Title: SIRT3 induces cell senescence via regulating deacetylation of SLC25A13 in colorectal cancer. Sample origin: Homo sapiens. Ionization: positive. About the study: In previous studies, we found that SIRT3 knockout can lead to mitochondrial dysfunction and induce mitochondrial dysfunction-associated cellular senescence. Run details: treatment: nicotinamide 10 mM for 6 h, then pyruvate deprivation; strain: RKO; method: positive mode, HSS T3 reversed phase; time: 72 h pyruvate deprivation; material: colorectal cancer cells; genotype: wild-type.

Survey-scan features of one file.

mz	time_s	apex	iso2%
213.1475	704	3.3e6	-
496.3274	704	3.0e6	-
173.0953	704	2.3e6	-
151.1475	704	1.9e6	-
184.0724	704	1.8e6	-
504.3404	704	7.4e5	-
139.0747	704	6.3e5	-
494.2844	704	5.8e5	-
524.2957	704	5.0e5	-
278.2077	704	5.0e5	-
99.0134	704	4.3e5	-
295.1890	704	4.2e5	-
187.9996	704	3.7e5	-
406.7457	705	8.8e5	-
283.2406	705	5.5e5	-
211.5421	705	5.1e5	-
98.0136	705	4.0e5	-
331.2826	705	3.6e5	-
741.5555	705	3.6e5	-
180.9890	705	3.5e5	-
253.6005	705	3.4e6	-
274.1136	705	2.7e6	-
538.4410	705	2.5e6	11
479.2345	705	9.1e5	-
540.3027	705	8.2e5	-
165.9822	705	4.9e5	-
112.5195	705	3.8e5	-
357.8014	705	3.8e5	-
398.4336	706	4.1e6	-
311.2563	706	2.7e6	-
903.5416	706	2.6e6	-
506.3583	706	2.1e6	-
548.3685	706	1.9e6	-
434.2644	706	1.4e6	-
307.7879	706	7.7e5	-
82.0528	706	6.2e5	-
295.7580	706	5.9e5	-
268.2256	706	5.9e5	-
598.3848	706	5.1e5	-
512.3324	706	4.6e5	-
193.1579	706	4.3e5	-
316.8093	706	4.2e5	-
97.0648	706	4.0e5	-
485.3307	706	4.0e5	-
168.0649	706	3.6e5	-
774.5897	706	3.4e5	-
434.3370	707	3.3e6	-
560.3335	707	3.0e6	-
352.3191	707	1.5e6	-
506.3223	707	1.3e6	-
236.1634	707	1.1e6	-
410.0483	707	6.0e5	-
427.3764	707	4.1e5	-
440.2750	708	1.2e6	-
270.2777	708	9.3e5	-
288.2517	708	9.2e5	-
453.1465	708	6.7e5	-
386.7485	708	5.1e5	-
408.7564	708	4.5e5	-
141.9579	708	4.5e5	-
123.0801	708	3.9e5	-
288.7682	709	1.8e6	-
324.1400	709	1.1e6	-
155.9929	709	7.4e5	-
227.1994	709	6.2e5	-
456.3056	709	5.6e5	-
500.2575	709	5.1e5	-
342.7780	709	5.1e5	-
460.2801	709	4.7e5	-
105.0698	709	4.0e5	-
114.0548	709	3.4e5	-
481.3460	710	1.3e6	-
234.1607	710	1.2e6	-
385.2719	710	6.5e5	-
526.3108	710	5.0e5	-
96.8424	710	4.7e5	-
121.0229	710	4.3e5	-
255.2306	710	3.9e5	-
123.0437	710	3.8e5	-
96.8414	711	1.4e6	-
182.0084	711	1.0e6	-
393.3677	711	8.1e5	-
945.5883	711	7.2e5	-
186.1844	711	5.8e5	-
112.0392	711	3.7e5	-
529.5277	712	8.8e5	-
123.5790	712	7.8e5	-
265.2673	712	7.7e5	-
521.2812	713	4.0e6	-
532.2773	713	2.9e6	-
295.1371	713	2.3e6	-
300.2704	713	2.0e6	-
278.6082	713	1.9e6	-
361.2718	713	1.9e6	-
104.1069	713	1.8e6	-
273.6263	713	1.3e6	-
995.6051	713	9.7e5	-
252.7397	713	8.2e5	-
296.1373	713	7.8e5	-
584.2905	713	6.0e5	-
654.4106	713	5.4e5	-
329.2680	713	3.8e5	-
485.5017	714	5.8e6	-
337.2718	714	7.5e5	-
271.2254	714	5.0e5	-
211.5421	714	4.2e5	-
480.3426	714	4.7e6	-
537.2654	714	4.9e5	-
269.2098	714	3.4e5	-
400.2786	715	2.7e6	-
244.2259	715	2.2e6	-
454.3270	715	1.7e6	-
422.2606	715	6.4e5	-
440.2749	716	3.6e6	-
290.6081	716	2.4e6	-
548.2720	716	2.3e6	-
312.1115	717	1.6e6	-
267.7632	717	1.0e6	-
354.3347	717	8.4e5	-
426.4647	717	8.1e5	-
129.1270	717	6.8e5	-
282.9090	717	6.5e5	-
99.0138	717	6.2e5	-
714.5376	717	3.6e5	-
170.0956	718	2.2e6	-
748.5451	718	7.9e5	-
776.5767	718	4.5e5	-
436.2800	719	4.5e6	-
524.2724	719	4.1e6	-
209.1526	719	6.6e5	-
286.1997	719	6.0e5	-
498.3534	719	5.8e5	-
336.3243	719	4.5e5	-
130.0494	720	4.7e6	-
269.1733	720	2.9e6	-
278.6082	720	2.8e6	-
227.1993	720	1.5e6	-
314.2308	720	1.4e6	-
277.2149	720	5.4e5	-
493.3741	720	5.1e5	-
195.9926	720	4.5e5	-
413.3216	720	3.9e5	-
500.2723	721	3.0e6	-
590.3184	721	2.9e6	-
529.3094	721	2.8e6	-
466.2906	721	2.8e6	-
266.6082	721	1.8e6	-
311.6315	721	1.8e6	-
195.1006	721	9.0e5	-
291.1551	721	8.0e5	-
317.0404	721	7.6e5	-
209.1890	721	6.3e5	-
99.0134	721	6.0e5	-
530.3557	721	4.8e5	-
301.2148	721	3.4e5	-
309.7734	722	1.7e6	-
432.8830	722	1.5e6	-
484.4699	722	1.4e6	-
315.0433	722	1.2e6	-
299.2565	722	9.7e5	-
330.2443	722	7.3e5	-
281.2460	722	6.3e5	-
178.0677	722	5.3e5	-
508.3738	722	5.7e6	-
399.3560	722	1.9e6	-
496.3381	722	1.9e6	-
439.2970	722	6.2e5	-
526.3107	722	4.7e5	-
558.3521	722	4.4e5	-
510.4856	723	4.0e6	-
199.1683	723	1.7e6	-
357.2768	724	2.2e6	-
520.2784	724	4.3e5	-
415.2593	724	4.1e5	-
365.3184	724	3.4e5	-
182.9843	725	6.0e6	-
289.1370	725	2.4e6	-
113.9634	725	2.3e6	-
223.9872	725	2.2e6	-
566.3187	725	2.2e6	-
130.5328	725	2.0e6	-
138.9947	725	1.6e6	-
393.7382	725	1.4e6	-
309.6501	725	1.2e6	-
299.6316	725	9.2e5	-
330.8032	725	8.7e5	-
97.5144	725	8.2e5	-
99.0137	725	6.4e5	-
178.9899	725	6.0e5	-
510.2965	725	5.3e5	-
205.0162	726	6.0e6	-
89.5068	726	5.9e6	-
158.1532	726	5.7e6	-
110.5216	726	5.4e6	-
407.7536	726	2.9e6	-
307.2615	726	2.3e6	-
169.9765	726	1.5e6	-
420.7617	726	1.3e6	-
152.9942	726	1.3e6	-
110.5201	726	1.1e6	-
163.9897	726	1.1e6	-
406.7458	726	8.7e5	-
536.5013	726	7.5e5	-
199.1795	726	6.5e5	-
386.7484	726	5.8e5	-
88.5092	726	5.6e5	-
550.2880	726	5.5e5	-
179.9846	726	5.0e5	-
445.7328	726	4.3e5	-
294.1010	726	3.9e5	-
109.0222	727	4.2e6	-
196.0159	727	1.9e6	-
414.2341	727	1.6e6	-
370.3295	727	1.0e6	-
330.3046	727	9.2e5	-
224.0106	727	6.0e5	-
269.2098	727	4.9e5	-
149.0227	728	4.5e6	-
109.5215	728	2.9e6	-
392.2523	728	2.8e6	-
279.1576	728	2.6e6	-
120.0252	728	1.5e6	-
94.0452	728	7.3e5	-
111.5188	728	7.2e5	-
437.3103	728	7.1e5	-
270.2412	728	6.9e5	-
183.0091	728	6.5e5	-
241.2150	728	5.9e5	-
234.2205	728	5.6e5	-
98.0136	728	5.4e5	-
253.2149	728	3.8e5	-
288.1976	729	4.5e6	-
542.3190	729	3.0e6	-
513.5329	729	2.3e6	-
273.7631	729	1.7e6	-
536.3684	729	1.6e6	-
90.5070	729	1.4e6	-
287.6315	729	1.2e6	-
279.7631	729	1.0e6	-
110.5184	729	8.4e5	-
488.2726	729	7.8e5	-
112.5191	729	5.6e5	-
421.2632	729	5.5e5	-
465.3429	729	4.1e5	-
78.5024	729	3.5e5	-
257.2700	729	5.3e6	-
84.5078	729	4.2e6	-
280.2620	729	3.9e6	-
272.1994	729	2.4e6	-
84.5069	729	2.2e6	-
141.9827	729	2.0e6	-
111.5217	729	1.6e6	-
156.9900	729	1.6e6	-
530.2852	729	1.3e6	-
113.0165	729	1.2e6	-
341.3031	729	9.8e5	-
153.9927	729	7.2e5	-
91.5047	729	6.9e5	-
79.8405	729	6.2e5	-
501.3739	729	5.6e5	-
90.0915	729	4.7e5	-
130.5212	729	4.4e5	-
221.0111	729	4.4e5	-
691.5063	729	3.9e5	-
139.9872	730	4.9e6	-
131.5330	730	3.6e6	-
207.0165	730	1.8e6	-
209.0120	730	7.6e5	-
540.4446	730	7.4e5	-
99.5123	730	7.3e5	-
813.5424	730	7.2e5	-
158.9854	730	5.3e5	-
762.5282	730	3.9e5	-
313.2719	731	5.2e6	-
324.3243	731	4.9e6	-
343.2841	731	3.8e6	-
338.3399	731	2.9e6	-
701.5553	731	2.8e6	-
834.5955	731	2.5e6	-
742.5699	731	2.2e6	-
255.2305	731	1.9e6	-
181.0136	731	1.7e6	-
132.5307	731	1.6e6	-
788.5429	731	1.3e6	82
436.3530	731	1.2e6	-
478.3266	731	9.9e5	-
586.3318	731	9.0e5	-
496.4186	731	8.2e5	-
743.5375	731	8.1e5	-
237.2201	731	7.9e5	-
675.5397	731	7.7e5	-
737.5759	731	6.3e5	-
438.2957	731	5.7e5	-
545.3995	731	5.4e5	-
81.7290	731	4.9e5	-
82.7271	731	4.2e5	-
226.0111	731	3.7e5	-
768.5484	732	5.7e6	24
84.5084	732	5.7e6	-
768.5854	732	5.4e6	25
692.5550	732	5.2e6	10
772.5801	732	5.2e6	14
720.5484	732	4.3e6	9
810.5951	732	4.3e6	22
746.6007	732	4.2e6	15
792.5855	732	3.9e6	-
731.6020	732	3.8e6	-
333.2769	732	3.7e6	-
722.5065	732	2.9e6	-
357.2994	732	2.8e6	-
690.5393	732	2.7e6	-
81.3939	732	2.6e6	-
84.6199	732	2.6e6	-
748.5190	732	2.4e6	-
766.5322	732	2.4e6	-
772.6167	732	2.2e6	-
764.5177	732	2.2e6	-
524.3690	732	2.2e6	-
678.5029	732	2.0e6	-
96.8406	732	2.0e6	-
87.3990	732	1.9e6	-
792.5483	732	1.8e6	-
818.6008	732	1.8e6	-
689.5555	732	1.7e6	-
776.5505	732	1.6e6	-
84.2844	732	1.6e6	-
476.2724	732	1.6e6	-
342.2761	732	1.6e6	-
81.3925	732	1.5e6	-
702.5384	732	1.5e6	-
84.6184	732	1.5e6	-
738.5023	732	1.3e6	-
820.6156	732	1.2e6	-
81.5054	732	1.1e6	-
425.3714	732	1.0e6	-
690.5029	732	9.5e5	-
81.6178	732	9.3e5	-
84.2830	732	9.3e5	-
700.4874	732	8.9e5	-
798.5947	732	8.7e5	-
79.8406	732	8.6e5	-
778.5679	732	7.7e5	-
84.3959	732	7.5e5	-
324.1613	732	7.4e5	-
673.5244	732	7.2e5	-
830.5622	732	7.2e5	-
811.6628	732	6.6e5	-
774.5356	732	6.6e5	-
457.3478	732	6.3e5	-
816.6424	732	6.3e5	-
81.5040	732	6.3e5	-
414.4284	732	6.2e5	-
87.1750	732	5.8e5	-
132.0347	732	5.4e5	-
81.6165	732	5.3e5	-
84.7313	732	5.3e5	-
78.5032	732	4.7e5	-
574.3836	732	4.7e5	-
842.6576	732	4.3e5	-
650.4721	732	4.1e5	-
79.9520	732	3.9e5	-
379.3129	732	3.7e5	-
325.1992	733	3.4e6	-
752.5529	733	2.8e6	9
219.1895	733	2.8e6	-
716.5187	733	2.3e6	-
700.5234	733	1.7e6	-
96.8419	733	1.6e6	-
366.3056	733	1.6e6	-
459.3535	733	1.4e6	-
836.6074	733	1.3e6	-
812.5395	733	1.2e6	-
674.5065	733	1.2e6	-
740.5167	733	1.1e6	-
87.3974	733	1.1e6	-
271.2860	733	9.1e5	-
87.5105	733	8.2e5	-
757.6186	733	8.1e5	-
452.3925	733	6.7e5	-
329.2683	733	6.3e5	-
345.2815	733	5.8e5	-
729.5865	733	5.6e5	-
112.5195	733	5.6e5	-
87.5090	733	5.1e5	-
79.8392	733	5.0e5	-
408.3664	733	4.8e5	-
512.5013	734	3.3e6	-
279.2304	734	2.9e6	-
352.2893	734	2.2e6	-
242.1527	734	1.6e6	-
676.4879	734	1.3e6	-
312.3244	734	1.3e6	-
336.2761	734	1.1e6	-
351.2812	734	8.8e5	-
121.0229	734	7.2e5	-
764.5545	734	6.2e5	-
510.3894	734	6.1e5	-
783.6321	734	5.7e5	-
406.3360	734	5.5e5	-
81.7293	734	4.1e5	-
